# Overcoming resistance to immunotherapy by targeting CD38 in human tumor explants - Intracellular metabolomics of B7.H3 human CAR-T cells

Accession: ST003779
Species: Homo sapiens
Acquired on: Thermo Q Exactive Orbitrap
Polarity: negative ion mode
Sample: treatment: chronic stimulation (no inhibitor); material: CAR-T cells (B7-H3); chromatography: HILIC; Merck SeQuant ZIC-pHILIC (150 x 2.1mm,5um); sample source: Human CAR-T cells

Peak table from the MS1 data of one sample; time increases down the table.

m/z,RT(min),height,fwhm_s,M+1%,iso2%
227.038,1.97,7.5e5,7,13,-
201.113,1.97,4.3e5,7,-,-
155.107,1.97,2.6e5,16,-,-
169.123,1.97,1.5e5,16,-,-
507.056,1.99,7.7e5,9,27,13
667.190,1.99,3.9e5,7,39,-
355.073,1.99,2.2e5,7,-,-
121.052,2.01,8.3e5,5,-,-
417.073,2.01,2.5e5,8,-,-
117.034,2.01,1.9e5,8,-,-
177.092,2.03,3.1e5,8,-,-
403.020,2.03,2.6e5,8,-,-
287.030,2.03,2.2e5,8,-,-
173.118,2.03,1.6e5,9,-,-
255.014,2.03,1.5e5,9,-,-
249.087,2.05,7.2e5,9,9,-
175.087,2.05,2.9e5,9,-,-
341.280,2.07,5.8e5,12,20,-
307.111,2.09,4.3e5,8,21,-
95.980,2.11,9.2e5,35,-,-
219.077,2.11,7.6e5,12,12,-
317.041,2.11,4.7e5,9,23,-
141.092,2.11,3.2e5,12,-,-
225.007,2.11,2.3e5,8,-,-
248.092,2.11,1.9e5,10,-,-
185.118,2.11,1.8e5,15,-,-
136.999,2.11,1.7e5,79,-,-
213.022,2.13,1.0e6,6,-,-
189.067,2.13,4.8e5,6,-,-
180.030,2.13,2.5e5,6,-,-
209.009,2.13,2.3e5,10,-,-
448.306,2.13,2.2e5,10,-,-
289.046,2.13,2.0e5,9,-,-
290.077,2.13,2.0e5,7,-,-
285.062,2.13,1.6e5,5,-,-
159.084,2.13,1.5e5,5,-,-
187.007,2.15,7.3e5,9,15,-
207.041,2.15,1.8e5,12,-,-
149.072,2.17,1.3e6,8,-,-
181.061,2.17,9.5e5,8,-,-
255.088,2.17,7.5e5,6,-,-
171.102,2.17,7.4e5,12,-,-
301.120,2.17,4.5e5,6,-,-
421.091,2.17,4.4e5,8,-,-
127.076,2.17,3.9e5,7,-,-
403.125,2.17,3.7e5,16,-,-
301.130,2.17,3.6e5,8,-,-
228.160,2.17,3.5e5,7,-,-
207.077,2.17,3.0e5,12,-,-
326.987,2.17,2.6e5,10,-,-
170.028,2.17,2.2e5,10,-,-
234.088,2.17,1.8e5,13,-,-
247.072,2.17,1.6e5,24,-,-
232.072,2.17,1.5e5,12,-,-
477.118,2.19,1.1e6,8,21,-
175.024,2.19,7.3e5,8,-,-
245.104,2.19,7.0e5,10,-,-
321.072,2.19,5.7e5,9,-,-
322.056,2.19,5.5e5,10,-,-
204.077,2.19,5.1e5,6,-,-
246.088,2.19,5.0e5,6,-,-
185.027,2.19,4.7e5,14,-,-
277.082,2.19,4.5e5,8,-,-
258.119,2.19,4.0e5,5,-,-
258.088,2.19,3.6e5,6,-,-
263.067,2.19,3.4e5,9,-,-
197.056,2.19,3.4e5,8,-,-
274.082,2.19,3.4e5,14,-,-
154.087,2.19,3.1e5,15,-,-
261.098,2.19,3.0e5,6,-,-
164.059,2.19,3.0e5,6,-,-
267.062,2.19,2.8e5,6,-,-
301.094,2.19,2.5e5,6,-,-
331.141,2.19,2.4e5,21,-,-
257.056,2.19,2.3e5,13,-,-
320.088,2.19,2.2e5,7,-,-
217.061,2.19,2.1e5,9,-,-
248.103,2.19,1.9e5,9,-,-
96.960,2.19,1.8e5,12,-,-
241.144,2.19,1.6e5,31,-,-
160.051,2.21,1.4e6,5,-,-
144.056,2.21,1.3e6,5,-,-
228.088,2.21,1.3e6,7,-,-
119.025,2.21,1.3e6,5,-,-
210.078,2.21,1.2e6,5,-,-
191.093,2.21,1.2e6,7,-,-
178.062,2.21,1.2e6,5,-,-
166.062,2.21,1.2e6,3,-,-
158.047,2.21,1.2e6,5,-,-
105.045,2.21,1.1e6,5,-,-
185.083,2.21,1.1e6,5,-,-
212.094,2.21,1.1e6,7,-,-
241.084,2.21,1.1e6,5,-,-
95.025,2.21,1.1e6,5,-,-
138.067,2.21,1.1e6,6,-,-
173.046,2.21,1.0e6,5,-,-
190.073,2.21,1.0e6,7,-,-
237.088,2.21,9.9e5,7,-,-
267.098,2.21,9.7e5,12,-,-
174.067,2.21,9.7e5,7,-,-
146.036,2.21,9.5e5,5,-,-
134.072,2.21,9.5e5,7,-,-
243.099,2.21,9.2e5,7,-,-
211.073,2.21,9.1e5,5,-,-
161.083,2.21,8.8e5,7,-,-
204.089,2.21,8.6e5,7,-,-
164.046,2.21,8.5e5,5,-,-
81.046,2.21,8.5e5,5,-,-
255.099,2.21,8.4e5,7,-,-
183.067,2.21,8.4e5,5,-,-
174.078,2.21,8.4e5,7,-,-
205.073,2.21,8.4e5,7,-,-
230.104,2.21,8.3e5,5,-,-
223.073,2.21,8.3e5,5,-,-
151.062,2.21,8.3e5,8,-,-
193.073,2.21,8.3e5,8,-,-
108.056,2.21,8.2e5,5,-,-
203.093,2.21,8.1e5,7,-,-
213.089,2.21,8.0e5,7,-,-
133.040,2.21,7.9e5,21,-,-
164.082,2.21,7.7e5,5,-,-
176.082,2.21,7.7e5,5,-,-
232.924,2.21,7.7e5,5,-,-
200.057,2.21,7.6e5,6,-,-
139.051,2.21,7.2e5,5,-,-
90.009,2.21,7.2e5,5,-,-
188.057,2.21,7.1e5,7,-,-
117.020,2.21,7.0e5,7,-,-
154.062,2.21,6.9e5,7,-,-
196.062,2.21,6.8e5,5,-,-
182.046,2.21,6.8e5,19,-,-
215.093,2.21,6.7e5,5,-,-
191.057,2.21,6.7e5,5,-,-
242.104,2.21,6.6e5,5,-,-
232.083,2.21,6.6e5,8,-,-
92.025,2.21,6.6e5,5,-,-
110.036,2.21,6.6e5,5,-,-
217.073,2.21,6.4e5,7,-,-
158.072,2.21,6.4e5,3,-,-
240.089,2.21,6.3e5,3,-,-
97.040,2.21,6.2e5,5,-,-
246.099,2.21,6.1e5,8,-,-
199.062,2.21,5.9e5,5,-,-
125.035,2.21,5.8e5,5,-,-
152.046,2.21,5.8e5,7,-,-
217.084,2.21,5.8e5,8,-,-
169.052,2.21,5.7e5,3,-,-
158.036,2.21,5.7e5,5,-,-
224.093,2.21,5.7e5,7,-,-
226.073,2.21,5.7e5,6,-,-
127.051,2.21,5.6e5,8,-,-
219.088,2.21,5.6e5,8,-,-
150.031,2.21,5.3e5,5,-,-
218.068,2.21,5.3e5,8,-,-
116.025,2.21,5.3e5,5,-,-
176.046,2.21,5.2e5,5,-,-
207.088,2.21,5.2e5,7,-,-
156.056,2.21,5.2e5,3,-,-
155.036,2.21,5.1e5,6,-,-
113.035,2.21,5.1e5,8,-,-
123.020,2.21,5.1e5,5,-,-
213.078,2.21,5.0e5,5,-,-
143.036,2.21,4.9e5,8,-,-
137.046,2.21,4.9e5,6,-,-
111.020,2.21,4.8e5,5,-,-
244.084,2.21,4.7e5,9,-,-
188.094,2.21,4.7e5,7,-,-
153.029,2.21,4.7e5,12,-,-
120.020,2.21,4.7e5,5,-,-
269.115,2.21,4.6e5,5,-,-
185.046,2.21,4.6e5,5,-,-
276.099,2.21,4.5e5,5,-,-
154.022,2.21,4.5e5,12,-,-
197.083,2.21,4.5e5,8,-,-
252.099,2.21,4.4e5,5,-,-
190.062,2.21,4.3e5,5,-,-
188.082,2.21,4.3e5,5,-,-
172.051,2.21,4.3e5,5,-,-
112.040,2.21,4.2e5,5,-,-
268.094,2.21,4.2e5,5,-,-
251.104,2.21,4.2e5,8,-,-
229.083,2.21,4.1e5,7,-,-
192.077,2.21,4.1e5,7,-,-
111.056,2.21,4.1e5,6,-,-
98.024,2.21,4.0e5,12,-,-
203.057,2.21,4.0e5,5,-,-
153.066,2.21,3.9e5,5,-,-
137.072,2.21,3.9e5,6,-,-
294.110,2.21,3.9e5,3,-,-
93.009,2.21,3.8e5,15,-,-
282.110,2.21,3.8e5,3,-,-
135.031,2.21,3.7e5,8,-,-
231.088,2.21,3.6e5,5,-,-
187.098,2.21,3.6e5,6,-,-
117.045,2.21,3.6e5,3,-,-
230.068,2.21,3.5e5,5,-,-
138.031,2.21,3.5e5,8,-,-
177.041,2.21,3.4e5,6,-,-
292.094,2.21,3.3e5,8,-,-
265.083,2.21,3.3e5,13,-,-
